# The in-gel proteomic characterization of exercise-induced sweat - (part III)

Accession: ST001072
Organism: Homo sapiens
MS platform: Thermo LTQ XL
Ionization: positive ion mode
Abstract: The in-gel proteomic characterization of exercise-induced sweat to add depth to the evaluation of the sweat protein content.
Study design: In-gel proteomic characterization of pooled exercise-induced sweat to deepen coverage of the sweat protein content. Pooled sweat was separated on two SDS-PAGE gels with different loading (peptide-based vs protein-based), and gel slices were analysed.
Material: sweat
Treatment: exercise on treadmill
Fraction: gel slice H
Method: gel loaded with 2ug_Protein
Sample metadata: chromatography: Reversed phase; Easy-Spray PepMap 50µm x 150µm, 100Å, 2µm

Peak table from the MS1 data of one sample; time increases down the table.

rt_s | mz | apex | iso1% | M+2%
2319 | 913.460 | 1.3e5 | 40 | 16
2319 | 984.504 | 1.2e5 | 85 | -
2319 | 743.375 | 7.9e4 | 115 | -
2319 | 995.060 | 7.9e4 | - | -
2319 | 994.461 | 7.6e4 | - | -
2319 | 994.861 | 7.2e4 | - | -
2319 | 946.060 | 6.9e4 | - | -
2319 | 994.661 | 5.9e4 | - | -
2319 | 805.458 | 5.2e4 | - | -
2319 | 946.461 | 4.2e4 | - | -
2319 | 1060.529 | 4.1e4 | - | -
2319 | 995.261 | 4.1e4 | - | -
2319 | 945.860 | 3.6e4 | - | -
2319 | 946.261 | 3.6e4 | - | -
2319 | 992.058 | 3.6e4 | - | -
2319 | 1033.569 | 3.5e4 | - | -
2336 | 1110.032 | 9.6e4 | 103 | -
2336 | 740.356 | 3.4e4 | 134 | -
2344 | 968.055 | 1.1e5 | - | -
2344 | 968.256 | 7.8e4 | - | -
2344 | 985.508 | 6.3e4 | - | -
2344 | 649.680 | 6.0e4 | - | -
2344 | 967.855 | 5.9e4 | 35 | -
2344 | 968.455 | 5.4e4 | - | -
2344 | 968.655 | 4.2e4 | - | -
2344 | 1603.834 | 3.9e4 | - | -
2344 | 946.662 | 3.5e4 | - | -
2360 | 1109.099 | 4.6e4 | - | -
2360 | 802.924 | 3.5e4 | 53 | -
2367 | 835.693 | 3.8e6 | 5 | -
2367 | 835.443 | 3.6e6 | 68 | -
2367 | 835.192 | 2.1e6 | 63 | 1
2367 | 831.940 | 2.0e6 | 67 | -
2367 | 831.689 | 1.2e6 | 157 | -
2367 | 1008.541 | 4.3e5 | 129 | -
2367 | 831.189 | 4.2e5 | - | -
2367 | 830.939 | 3.7e5 | 97 | -
2367 | 1113.589 | 2.8e5 | 110 | -
2367 | 827.686 | 2.5e5 | - | -
2367 | 1001.533 | 2.2e5 | 100 | -
